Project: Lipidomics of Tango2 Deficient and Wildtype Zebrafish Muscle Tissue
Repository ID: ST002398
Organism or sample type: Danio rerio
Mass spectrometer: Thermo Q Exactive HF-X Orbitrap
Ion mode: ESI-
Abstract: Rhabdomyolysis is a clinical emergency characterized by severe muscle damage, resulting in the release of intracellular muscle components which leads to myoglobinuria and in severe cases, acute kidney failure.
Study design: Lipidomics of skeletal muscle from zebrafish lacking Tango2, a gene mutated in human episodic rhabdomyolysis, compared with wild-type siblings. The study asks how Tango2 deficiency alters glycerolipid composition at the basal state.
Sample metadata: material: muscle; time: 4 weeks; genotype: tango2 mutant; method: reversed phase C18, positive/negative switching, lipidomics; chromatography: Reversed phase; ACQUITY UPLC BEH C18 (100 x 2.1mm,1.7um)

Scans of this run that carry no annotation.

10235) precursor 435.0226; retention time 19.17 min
# +++ [50-100%]
435.0233
# + [0-15%]
78.9578 152.9951 174.9557 218.9690 327.0065 347.0110 367.0164 395.0028 415.0217

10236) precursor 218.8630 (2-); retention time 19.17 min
# +++ [50-100%]
129.8664 160.8417 174.9893 201.8341
# ++ [15-50%]
61.9872 175.0372 178.9925 184.8770 198.9818 199.0000

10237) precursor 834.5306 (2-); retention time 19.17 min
# +++ [50-100%]
217.5558 283.2660
# ++ [15-50%]
58.1728 60.6457 96.1648 119.8709 152.9952 218.7926 553.9439
# + [0-15%]
113.5583

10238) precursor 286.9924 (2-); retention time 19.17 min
# +++ [50-100%]
286.9926
# + [0-15%]
51.8860 52.5128 60.6431 217.5455 226.9932 236.9962 266.9850 281.0426 305.0012

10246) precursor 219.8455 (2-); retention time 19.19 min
# +++ [50-100%]
219.8455
# + [0-15%]
129.8666 159.8939 160.8417 161.8562 184.8761 201.8349 201.8809 202.8867

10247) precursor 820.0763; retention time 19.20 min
# +++ [50-100%]
216.9698 820.0725
# + [0-15%]
258.7159 318.9447 417.3022 597.8215

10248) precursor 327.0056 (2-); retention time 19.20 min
# +++ [50-100%]
327.0054
# ++ [15-50%]
307.0009
# + [0-15%]
60.5928 76.3752 116.0882 218.9661 268.8371 277.0065 278.9838 286.9920

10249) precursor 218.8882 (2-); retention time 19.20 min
# +++ [50-100%]
174.9902 215.2131
# ++ [15-50%]
129.8662 160.8414 170.9872 178.9919 184.8766 198.9817 201.8349 215.1876

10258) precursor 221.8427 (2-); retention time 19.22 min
# +++ [50-100%]
221.8425
# + [0-15%]
162.8385 176.8362 186.8728 202.8865 203.8317 203.8761 204.8840 215.5534 219.8461

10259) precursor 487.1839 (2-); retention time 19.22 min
# +++ [50-100%]
73.0397 215.5353 259.1066 487.1821
# ++ [15-50%]
215.5682 301.6582
# + [0-15%]
56.1664 68.1130 85.0396 215.5058

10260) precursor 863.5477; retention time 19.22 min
# +++ [50-100%]
60.9408 60.9443 121.0887 176.0866 213.0140 594.5768 702.7521 702.8699 715.8090
# ++ [15-50%]
614.9734

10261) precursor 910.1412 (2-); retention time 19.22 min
# +++ [50-100%]
218.9538
# ++ [15-50%]
117.8693 296.1816 314.9525 410.4791 419.4128 523.7655 800.5143 877.4045 910.1514

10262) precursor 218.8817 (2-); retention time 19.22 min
# +++ [50-100%]
129.8664 160.8413 170.9867 174.9898 198.9822 198.9994 201.8349
# ++ [15-50%]
61.9873 127.8693 178.9927

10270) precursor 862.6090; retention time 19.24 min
# +++ [50-100%]
218.1010 218.1271
# ++ [15-50%]
60.0761 139.9017 213.0137 451.1567

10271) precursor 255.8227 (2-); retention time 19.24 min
# +++ [50-100%]
219.8455

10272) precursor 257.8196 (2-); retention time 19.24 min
# +++ [50-100%]
221.8425
# ++ [15-50%]
219.8455

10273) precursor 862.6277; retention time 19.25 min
# +++ [50-100%]
213.0144
# ++ [15-50%]
367.0179 435.0231
# + [0-15%]
193.0081 347.0126 387.0248 434.0259 580.0502 629.0387 650.0546

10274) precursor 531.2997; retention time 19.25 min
# +++ [50-100%]
531.3007
# + [0-15%]
69.0211 140.9119 299.8392 324.7377

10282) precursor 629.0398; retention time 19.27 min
# +++ [50-100%]
629.0399
# + [0-15%]
127.0347 216.8984 387.9041 416.0318 460.2798 481.0112 501.0117 578.0283 609.0307

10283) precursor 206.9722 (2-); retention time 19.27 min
# +++ [50-100%]
162.9824
# ++ [15-50%]
118.9922 125.8725 127.8695 206.9717
# + [0-15%]
75.0022 159.8596 162.8385 163.8464 174.8607

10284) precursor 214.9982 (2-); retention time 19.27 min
# +++ [50-100%]
125.8724
# ++ [15-50%]
157.8624 182.8593
# + [0-15%]
122.8936 126.8806 128.9953 159.0432 166.9919 194.9875 219.0714

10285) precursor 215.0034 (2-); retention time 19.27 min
# +++ [50-100%]
125.8724
# ++ [15-50%]
157.8626 182.8593
# + [0-15%]
122.8936 126.8806 159.0426 166.9929 186.8968 194.9873 219.0557

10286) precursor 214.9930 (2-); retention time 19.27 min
# +++ [50-100%]
125.8725
# ++ [15-50%]
157.8626 182.8598 214.9940
# + [0-15%]
122.8934 126.8804 166.9922 186.8970 194.9873 219.0661

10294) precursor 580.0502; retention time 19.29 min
# +++ [50-100%]
580.0502
# + [0-15%]
60.8930 60.8982 215.0845 215.1149 215.1497 367.0352 491.0461 559.0350 560.0423

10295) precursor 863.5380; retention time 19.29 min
# +++ [50-100%]
219.0586
# ++ [15-50%]
157.0876 213.0135 273.9401 474.8751

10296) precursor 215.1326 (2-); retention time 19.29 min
# +++ [50-100%]
125.8724
# ++ [15-50%]
157.8626
# + [0-15%]
122.8933 126.8803 166.9924 170.8703 182.8591 194.9880 219.0790

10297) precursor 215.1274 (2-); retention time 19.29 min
# +++ [50-100%]
125.8725
# ++ [15-50%]
157.8627
# + [0-15%]
122.8932 126.8804 166.9918 170.8699 182.8591 194.9880 215.1288 219.0602

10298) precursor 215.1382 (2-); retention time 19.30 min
# +++ [50-100%]
125.8725
# ++ [15-50%]
157.8626
# + [0-15%]
122.8937 126.8801 166.9926 182.8591 194.9877 219.0585

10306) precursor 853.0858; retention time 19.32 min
# +++ [50-100%]
853.0889
# + [0-15%]
60.9438 140.1196 213.0140 701.5544

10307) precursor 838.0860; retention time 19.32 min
# +++ [50-100%]
838.0825
# ++ [15-50%]
60.9415 60.9444 496.9198 515.9017 673.1100 701.6083

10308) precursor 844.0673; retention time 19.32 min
# +++ [50-100%]
60.9413 60.9446 135.8522 187.9656 246.2448 301.7065 702.1306 830.1351 844.0627

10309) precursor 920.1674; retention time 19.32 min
# +++ [50-100%]
300.3358 551.0995 701.8867

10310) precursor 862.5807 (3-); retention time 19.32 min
# +++ [50-100%]
309.6356 500.0821 701.7391 701.8569 1092.5897 1356.2548 1579.8228

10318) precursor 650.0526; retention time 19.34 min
# +++ [50-100%]
650.0511
# ++ [15-50%]
213.0142
# + [0-15%]
60.9411 60.9440 367.0264 368.0220 435.0219 436.0272 581.0508 630.0422

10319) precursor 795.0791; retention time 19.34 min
# +++ [50-100%]
795.0761
# ++ [15-50%]
60.9435 213.0161 224.0325 301.7092 701.8174

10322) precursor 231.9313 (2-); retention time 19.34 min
# +++ [50-100%]
99.9248 115.9200 127.8696 175.9414 181.8969 187.9417
# ++ [15-50%]
116.9278 143.9511 186.9343 218.6225

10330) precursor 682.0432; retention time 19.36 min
# +++ [50-100%]
453.0337 682.0424
# ++ [15-50%]
143.0106 213.0144 215.9090
# + [0-15%]
92.9949 215.8828 229.0089 239.0122 650.0521

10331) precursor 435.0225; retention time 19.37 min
# +++ [50-100%]
435.0232
# + [0-15%]
152.9954 218.9667 327.0057 347.0110 367.0172 395.0117 415.0234

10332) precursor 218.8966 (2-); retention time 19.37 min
# +++ [50-100%]
61.9871 129.8665 160.8411 174.9899 201.8351 216.7228 216.7492
# ++ [15-50%]
178.9918 198.9818 199.0000

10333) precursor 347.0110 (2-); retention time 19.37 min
# +++ [50-100%]
347.0116
# ++ [15-50%]
327.0060
# + [0-15%]
60.9480 60.9510 61.9938 63.4023 119.9057 259.0202 286.9943 306.9980

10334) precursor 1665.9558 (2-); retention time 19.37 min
# +++ [50-100%]
712.1126
# ++ [15-50%]
133.2680 293.3410 301.6494 308.7171 490.6997

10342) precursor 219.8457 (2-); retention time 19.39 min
# +++ [50-100%]
219.8456
# + [0-15%]
129.8666 160.8418 161.8566 184.8761 201.8347 201.8804 202.8870

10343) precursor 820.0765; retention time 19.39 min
# +++ [50-100%]
820.0784
# ++ [15-50%]
218.9552
# + [0-15%]
74.9362 217.2457 313.9020

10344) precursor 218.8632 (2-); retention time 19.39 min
# +++ [50-100%]
129.8667 160.8413 174.9901 199.0000 201.8356 217.2403 217.2668
# ++ [15-50%]
61.9873 175.0373 198.9816

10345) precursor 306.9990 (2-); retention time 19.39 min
# +++ [50-100%]
306.9995
# ++ [15-50%]
215.1978 286.9920
# + [0-15%]
60.8746 60.8776 75.3215 82.6715 214.9252 215.2234 266.9866

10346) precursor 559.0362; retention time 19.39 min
# +++ [50-100%]
559.0361
# ++ [15-50%]
215.2019
# + [0-15%]
108.8804 215.1768 539.0209

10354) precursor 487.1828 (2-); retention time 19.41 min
# +++ [50-100%]
73.0398 259.1063 487.1819
# ++ [15-50%]
60.5933 218.9708
# + [0-15%]
50.6997 66.5565 85.0399 189.9189 257.7396

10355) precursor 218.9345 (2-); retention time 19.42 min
# +++ [50-100%]
160.8418 174.9895 198.9818 201.8345
# ++ [15-50%]
61.9872 129.8665 172.8832 175.0370 184.8771 202.8864

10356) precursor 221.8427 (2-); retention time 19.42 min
# +++ [50-100%]
221.8425
# + [0-15%]
162.8386 176.8367 184.8762 186.8727 202.8867 203.8319 204.8832 217.5515 219.8455

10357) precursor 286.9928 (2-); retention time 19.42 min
# +++ [50-100%]
286.9927
# + [0-15%]
51.6986 60.6740 216.9675 216.9935 226.9929 236.9959 254.0395 266.9850 305.0023

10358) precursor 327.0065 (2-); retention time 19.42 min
# +++ [50-100%]
327.0055
# ++ [15-50%]
307.0002
# + [0-15%]
60.6744 193.8304 216.9617 216.9871 242.9872 277.0087 278.9858 286.9934

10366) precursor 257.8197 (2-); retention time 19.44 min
# +++ [50-100%]
221.8425
# ++ [15-50%]
219.8455

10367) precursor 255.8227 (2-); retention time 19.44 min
# +++ [50-100%]
219.8455

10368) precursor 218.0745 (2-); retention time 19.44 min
# +++ [50-100%]
127.8695
# ++ [15-50%]
159.8595
# + [0-15%]
128.8777 172.8671 181.8974

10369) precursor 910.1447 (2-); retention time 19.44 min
# +++ [50-100%]
215.0553
# ++ [15-50%]
215.0291
# + [0-15%]
72.9078 100.7832 224.2142 282.2891 324.0548 466.8111 515.4483 528.2662

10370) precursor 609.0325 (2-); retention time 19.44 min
# +++ [50-100%]
215.0302 609.0333
# + [0-15%]
60.9246 78.7695 90.4868 104.0221 215.0556 223.1012 484.4793 487.5707

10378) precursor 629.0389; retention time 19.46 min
# +++ [50-100%]
629.0392
# + [0-15%]
168.0827 213.8838 218.9782 219.0025 374.9404 501.0244 504.8634 589.0312 609.0363

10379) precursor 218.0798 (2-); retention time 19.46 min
# +++ [50-100%]
127.8695
# ++ [15-50%]
159.8595
# + [0-15%]
128.8780 172.8672 174.9896 181.8974

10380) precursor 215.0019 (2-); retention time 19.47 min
# +++ [50-100%]
125.8724
# ++ [15-50%]
157.8626
# + [0-15%]
122.8935 126.8804 166.9924 170.8698 182.8590 186.8979 194.9871 219.0718

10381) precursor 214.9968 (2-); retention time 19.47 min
# +++ [50-100%]
125.8725
# ++ [15-50%]
157.8626 214.9941
# + [0-15%]
122.8937 126.8805 128.9952 166.9924 182.8585 186.8978 194.9877
